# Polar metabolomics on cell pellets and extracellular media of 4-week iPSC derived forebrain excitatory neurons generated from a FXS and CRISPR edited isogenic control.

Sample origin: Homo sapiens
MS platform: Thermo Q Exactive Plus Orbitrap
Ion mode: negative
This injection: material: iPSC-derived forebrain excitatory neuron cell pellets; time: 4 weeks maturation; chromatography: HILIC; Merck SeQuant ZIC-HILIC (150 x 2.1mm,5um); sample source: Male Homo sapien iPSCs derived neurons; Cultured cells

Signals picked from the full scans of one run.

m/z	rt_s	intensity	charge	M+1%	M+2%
180.077	245	1.5e5	-	-	-
79.029	245	1.5e5	-	-	-
218.068	245	1.4e5	-	-	-
149.035	245	1.4e5	-	-	-
214.110	245	1.3e5	-	-	-
196.062	246	3.9e5	-	-	-
174.067	246	3.6e5	-	-	-
243.100	246	2.3e5	-	-	-
199.073	246	2.0e5	-	-	-
205.073	246	1.9e5	-	-	-
185.046	246	1.9e5	-	-	-
252.100	246	1.6e5	-	-	-
215.094	246	1.6e5	-	-	-
189.041	246	1.5e5	-	-	-
104.016	249	9.4e5	-	-	-
151.984	249	4.5e5	-	-	-
135.970	251	1.8e5	-	-	-
166.054	255	9.5e5	-	-	-
240.085	258	3.0e5	-	-	-
166.054	261	1.0e6	-	-	-
110.957	261	3.0e5	-	-	-
221.006	261	1.5e5	-	-	-
262.068	261	1.4e5	-	-	-
117.020	262	4.0e5	-	-	-
146.081	262	2.3e5	-	-	-
100.998	262	1.5e5	-	-	-
106.044	262	1.4e5	-	-	-
281.099	264	1.9e5	1	4	-
243.081	265	1.6e5	-	-	-
154.947	265	1.4e5	-	-	-
88.039	266	4.8e5	-	-	-
437.215	266	4.4e5	-	-	-
220.107	266	1.4e5	-	-	-
117.020	268	7.7e5	-	-	-
220.084	268	1.7e5	-	-	-
270.111	268	1.6e5	-	-	-
245.116	268	1.4e5	-	-	-
82.953	269	6.0e5	-	-	-
392.069	271	2.0e5	-	-	-
84.950	271	2.0e5	-	-	-
229.084	272	3.8e5	-	-	-
242.105	272	3.2e5	-	-	-
230.068	272	3.0e5	-	-	-
217.073	272	3.0e5	-	-	-
149.082	272	2.4e5	-	-	-
197.058	272	2.4e5	-	-	-
178.073	272	2.1e5	-	-	-
217.084	272	2.1e5	-	-	-
96.044	272	2.1e5	-	-	-
238.085	272	2.0e5	-	-	-
266.116	272	1.9e5	-	-	-
168.077	272	1.8e5	-	-	-
216.052	272	1.8e5	-	-	-
294.111	272	1.7e5	-	-	-
129.045	272	1.7e5	-	-	-
139.062	272	1.6e5	-	-	-
83.032	272	1.5e5	-	-	-
296.127	272	1.4e5	-	-	-
160.087	272	1.4e5	-	-	-
238.073	272	1.4e5	-	-	-
344.076	272	1.4e5	-	-	-
187.062	274	1.1e6	-	-	-
173.046	274	1.1e6	-	-	-
173.083	274	1.1e6	1	10	-
116.024	274	1.1e6	-	-	-
160.051	274	1.0e6	-	-	-
202.073	274	1.0e6	-	-	-
213.089	274	9.6e5	-	-	-
216.089	274	9.3e5	-	-	-
161.046	274	9.3e5	-	-	-
119.024	274	9.2e5	-	-	-
184.062	274	9.1e5	-	-	-
111.019	274	9.1e5	-	-	-
133.040	274	8.7e5	-	-	-
117.020	274	8.7e5	-	-	-
214.073	274	8.6e5	-	-	-
158.046	274	8.5e5	-	-	-
96.055	274	8.4e5	-	-	-
210.078	274	8.3e5	-	-	-
164.046	274	7.9e5	-	-	-
123.019	274	7.5e5	-	-	-
76.003	274	7.5e5	-	-	-
201.078	274	7.3e5	-	-	-
185.083	274	7.1e5	-	-	-
183.067	274	6.9e5	-	-	-
200.094	274	6.7e5	-	-	-
161.082	274	6.7e5	-	-	-
155.035	274	6.5e5	-	-	-
120.019	274	6.3e5	-	-	-
212.094	274	6.2e5	-	-	-
89.013	274	6.0e5	-	-	-
119.060	274	6.0e5	-	-	-
196.062	274	5.9e5	-	-	-
156.056	274	5.8e5	-	-	-
174.078	274	5.8e5	-	-	-
147.030	274	5.8e5	-	-	-
188.057	274	5.7e5	-	-	-
174.067	274	5.7e5	-	-	-
165.077	274	5.7e5	-	-	-
200.057	274	5.6e5	-	-	-
203.093	274	5.5e5	-	-	-
164.082	274	5.4e5	-	-	-
178.061	274	5.1e5	-	-	-
169.051	274	5.1e5	-	-	-
159.030	274	5.0e5	-	-	-
151.050	274	4.9e5	-	-	-
142.040	274	4.8e5	-	-	-
110.043	274	4.8e5	-	-	-
211.073	274	4.7e5	-	-	-
158.035	274	4.6e5	-	-	-
185.046	274	4.5e5	-	-	-
205.073	274	4.3e5	-	-	-
199.062	274	4.2e5	-	-	-
143.035	274	4.2e5	-	-	-
176.057	274	4.1e5	-	-	-
176.082	274	4.1e5	-	-	-
176.046	274	3.9e5	-	-	-
188.093	274	3.9e5	-	-	-
182.047	274	3.7e5	-	-	-
177.041	274	3.7e5	-	-	-
115.029	274	3.7e5	-	-	-
203.057	274	3.6e5	-	-	-
100.998	274	3.5e5	-	-	-
144.019	274	3.3e5	-	-	-
172.051	274	3.2e5	-	-	-
187.073	274	3.1e5	-	-	-
123.030	274	3.1e5	-	-	-
180.077	274	3.0e5	-	-	-
119.035	274	3.0e5	-	-	-
149.035	274	2.9e5	-	-	-
170.046	274	2.9e5	-	-	-
218.068	274	2.9e5	-	-	-
197.083	274	2.9e5	-	-	-
201.089	274	2.8e5	-	-	-
219.088	274	2.8e5	-	-	-
213.078	274	2.8e5	-	-	-
117.045	274	2.7e5	-	-	-
215.093	274	2.7e5	-	-	-
190.062	274	2.7e5	-	-	-
109.003	274	2.7e5	-	-	-
212.057	274	2.6e5	-	-	-
189.041	274	2.5e5	-	-	-
220.084	274	2.3e5	-	-	-
124.014	274	2.3e5	-	-	-
167.057	274	2.2e5	-	-	-
141.020	274	2.2e5	-	-	-
174.041	274	2.2e5	-	-	-
207.088	274	2.1e5	-	-	-
108.032	274	2.1e5	-	-	-
192.077	274	2.1e5	-	-	-
215.068	274	2.1e5	-	-	-
119.048	274	2.0e5	-	-	-
106.036	274	1.9e5	-	-	-
153.066	274	1.8e5	-	-	-
170.072	274	1.8e5	-	-	-
231.100	274	1.8e5	-	-	-
215.057	274	1.8e5	-	-	-
139.014	274	1.7e5	-	-	-
92.013	274	1.7e5	-	-	-
103.029	274	1.7e5	-	-	-
207.052	274	1.6e5	-	-	-
215.105	274	1.6e5	-	-	-
208.062	274	1.6e5	-	-	-
176.093	274	1.5e5	-	-	-
217.109	274	1.5e5	-	-	-
241.121	274	1.4e5	-	-	-
181.072	274	1.4e5	-	-	-
221.068	274	1.4e5	-	-	-
199.098	274	1.3e5	-	-	-
175.025	274	1.3e5	-	-	-
228.089	274	6.0e5	-	-	-
255.100	274	3.4e5	-	-	-
343.073	275	5.8e5	-	-	-
314.102	275	2.9e5	-	-	-
93.045	275	2.6e5	-	-	-
179.093	275	1.8e5	-	-	-
268.096	275	1.7e5	-	-	-
144.043	275	1.6e5	-	-	-
163.070	276	1.4e5	-	-	-
121.029	278	5.8e5	-	-	-
181.050	278	4.9e5	-	-	-
210.088	278	3.8e5	-	-	-
322.078	279	1.9e5	-	-	-
151.062	281	4.4e5	-	-	-
107.037	281	3.9e5	-	-	-
195.067	281	1.7e5	-	-	-
80.964	282	6.7e5	-	-	-
164.063	282	2.9e5	-	-	-
154.947	282	2.4e5	-	-	-
243.063	282	2.0e5	-	-	-
201.041	282	1.3e5	-	-	-
190.072	284	1.0e6	-	-	-
172.957	284	5.9e5	-	-	-
259.095	284	1.9e5	-	-	-
242.068	284	1.4e5	-	-	-
169.097	285	3.0e5	-	-	-
180.066	286	6.6e5	-	-	-
121.029	286	6.3e5	-	-	-
230.105	286	4.4e5	-	-	-
107.037	286	4.0e5	-	-	-
239.105	286	3.8e5	-	-	-
226.073	286	3.8e5	-	-	-
267.100	286	3.0e5	-	-	-
244.084	286	2.4e5	-	-	-
126.019	286	2.2e5	-	-	-
182.056	286	1.8e5	-	-	-
185.154	286	1.4e5	-	-	-
115.050	288	3.6e5	-	-	-
204.064	288	3.2e5	-	-	-
84.044	288	1.6e5	-	-	-
232.925	288	1.5e5	-	-	-
254.105	288	1.4e5	-	-	-
351.133	288	1.0e6	1	20	-
338.038	289	1.0e6	1	13	-
170.091	289	8.9e5	-	-	-
328.046	289	6.2e5	-	-	-
146.045	289	3.5e5	-	-	-
192.066	289	2.1e5	-	-	-
165.068	289	2.1e5	-	-	-
391.126	289	1.7e5	1	14	-
267.066	289	1.5e5	-	-	-
538.195	289	1.4e5	1	28	-
114.018	291	1.1e6	-	-	-
137.035	291	1.1e6	-	-	-
164.046	291	8.1e5	-	-	-
117.020	291	7.9e5	-	-	-
139.050	291	6.7e5	-	-	-
115.014	291	5.0e5	-	-	-
162.030	291	4.0e5	-	-	-
97.003	291	3.8e5	-	-	-
100.998	291	3.2e5	-	-	-
227.105	291	3.1e5	-	-	-
224.094	291	3.0e5	-	-	-
94.040	291	2.8e5	-	-	-
223.074	291	2.8e5	-	-	-
251.105	291	2.6e5	-	-	-
168.041	291	2.5e5	-	-	-
170.996	291	2.4e5	-	-	-
125.071	291	2.4e5	-	-	-
252.101	291	2.3e5	-	-	-
141.030	291	2.3e5	-	-	-
151.070	291	2.3e5	-	-	-
72.008	291	2.1e5	-	-	-
180.041	291	2.1e5	-	-	-
240.100	291	2.0e5	-	-	-
278.116	291	1.9e5	-	-	-
231.089	291	1.8e5	-	-	-
258.100	291	1.8e5	-	-	-
85.039	291	1.6e5	-	-	-
199.037	291	1.4e5	-	-	-
160.087	291	1.4e5	-	-	-
167.045	291	1.3e5	-	-	-
125.035	292	1.2e6	-	-	-
135.030	292	1.1e6	-	-	-
108.055	292	1.1e6	-	-	-
97.039	292	9.4e5	-	-	-
74.023	292	8.7e5	-	-	-
134.071	292	8.6e5	-	-	-
94.003	292	8.6e5	-	-	-
150.030	292	8.3e5	-	-	-
225.089	292	8.2e5	1	10	16
135.055	292	8.1e5	-	-	-
152.046	292	7.3e5	-	-	-
138.030	292	7.1e5	-	-	-
191.057	292	6.4e5	-	-	-
96.008	292	6.1e5	-	-	-
191.093	292	5.9e5	-	-	-
135.067	292	5.8e5	-	-	-
166.061	292	5.8e5	-	-	-
162.078	292	5.6e5	-	-	-
140.046	292	5.4e5	-	-	-
100.039	292	5.4e5	-	-	-
158.072	292	5.2e5	-	-	-
94.029	292	5.1e5	-	-	-
164.082	292	4.8e5	-	-	-
98.035	292	4.8e5	-	-	-
179.057	292	4.7e5	-	-	-
137.046	292	4.5e5	-	-	-
127.050	292	4.4e5	-	-	-
193.072	292	4.4e5	-	-	-
230.105	292	4.3e5	-	-	-
104.024	292	4.3e5	-	-	-
243.100	292	4.0e5	-	-	-
135.019	292	3.9e5	-	-	-
116.034	292	3.7e5	-	-	-
242.105	292	3.7e5	-	-	-
153.030	292	3.1e5	-	-	-
95.060	292	3.0e5	-	-	-
84.019	292	2.9e5	-	-	-
141.066	292	2.7e5	-	-	-
100.003	292	2.7e5	-	-	-
119.035	292	2.6e5	-	-	-
187.098	292	2.5e5	-	-	-
162.055	292	2.4e5	-	-	-
137.071	292	2.4e5	-	-	-
214.109	292	2.2e5	-	-	-
155.045	292	2.2e5	-	-	-
106.044	292	2.2e5	-	-	-
216.052	292	2.1e5	-	-	-
96.044	292	2.1e5	-	-	-
121.003	292	2.1e5	-	-	-
271.095	292	2.0e5	-	-	-
273.111	292	1.9e5	-	-	-
227.069	292	1.7e5	-	-	-
154.025	292	1.6e5	-	-	-
171.030	292	1.6e5	-	-	-
239.069	292	1.6e5	-	-	-
253.121	292	1.5e5	-	-	-
129.029	292	1.5e5	-	-	-
215.105	292	1.5e5	-	-	-
179.093	292	1.4e5	-	-	-
163.070	292	1.4e5	-	-	-
140.034	292	1.4e5	-	-	-
160.061	293	6.7e5	-	-	-
424.153	293	2.1e5	1	15	-
96.976	293	1.5e5	-	-	-
121.028	295	7.9e5	-	-	-
117.020	298	6.2e5	-	-	-
80.964	298	6.1e5	-	-	-
115.014	298	5.0e5	-	-	-
168.077	298	1.7e5	-	-	-
112.003	298	1.7e5	-	-	-
226.084	298	1.6e5	-	-	-
244.120	298	1.5e5	-	-	-
220.084	298	1.5e5	-	-	-
199.098	298	1.4e5	-	-	-
411.057	299	5.8e5	1	20	12
299.066	299	1.6e5	-	-	-
218.054	299	1.5e5	-	-	-
456.154	301	1.9e5	1	16	-
146.024	301	1.4e5	-	-	-
393.154	301	1.3e5	1	13	-
108.056	303	8.3e5	-	-	-
121.029	303	7.2e5	-	-	-
108.032	303	1.8e5	-	-	-
79.955	303	1.7e5	-	-	-
99.055	303	1.6e5	-	-	-
113.034	305	5.2e5	-	-	-
119.035	305	1.8e5	-	-	-
96.044	305	1.8e5	-	-	-
106.043	305	1.6e5	-	-	-
119.048	305	1.5e5	-	-	-
215.057	305	1.4e5	-	-	-
117.020	306	7.8e5	-	-	-
241.084	306	4.1e5	-	-	-
199.073	306	4.1e5	-	-	-
143.035	306	4.0e5	-	-	-
232.084	306	3.6e5	-	-	-
122.071	306	3.6e5	-	-	-
185.046	306	3.4e5	-	-	-
144.019	306	3.2e5	-	-	-
147.055	306	2.9e5	-	-	-
253.085	306	2.6e5	-	-	-
269.116	306	2.6e5	-	-	-
257.116	306	2.5e5	-	-	-
246.100	306	2.3e5	-	-	-
187.073	306	2.3e5	-	-	-
282.111	306	2.3e5	-	-	-
181.051	306	2.2e5	-	-	-
168.041	306	2.2e5	-	-	-
207.088	306	2.2e5	-	-	-
206.068	306	2.2e5	-	-	-
176.093	306	2.1e5	-	-	-
145.015	306	1.9e5	-	-	-
92.013	306	1.9e5	-	-	-
106.036	306	1.8e5	-	-	-
220.084	306	1.8e5	-	-	-
188.082	306	1.6e5	-	-	-
156.031	306	1.6e5	-	-	-
196.081	306	1.6e5	-	-	-
164.065	306	1.5e5	-	-	-
119.043	306	1.5e5	-	-	-
179.093	306	1.5e5	-	-	-
106.016	306	1.5e5	-	-	-
283.096	306	1.4e5	-	-	-
130.050	306	1.3e5	-	-	-
256.084	306	1.3e5	-	-	-
204.089	308	5.0e5	-	-	-
176.057	308	3.6e5	-	-	-
79.955	308	2.3e5	-	-	-
178.073	308	1.8e5	-	-	-
85.003	308	1.4e5	-	-	-
139.014	308	1.4e5	-	-	-
114.019	309	8.9e5	-	-	-
76.003	309	8.3e5	-	-	-
94.003	309	8.3e5	-	-	-
154.061	309	8.1e5	-	-	-
73.016	309	4.6e5	-	-	-
110.024	309	4.1e5	-	-	-
79.029	309	3.8e5	-	-	-
103.039	309	3.5e5	-	-	-
100.998	309	2.9e5	-	-	-
126.030	309	2.4e5	-	-	-
217.083	309	2.0e5	-	-	-
182.056	309	1.7e5	-	-	-
123.038	309	1.4e5	-	-	-
127.014	311	1.5e5	-	-	-
222.078	312	1.5e5	-	-	-
264.101	312	1.5e5	-	-	-
131.090	313	9.4e5	-	-	-
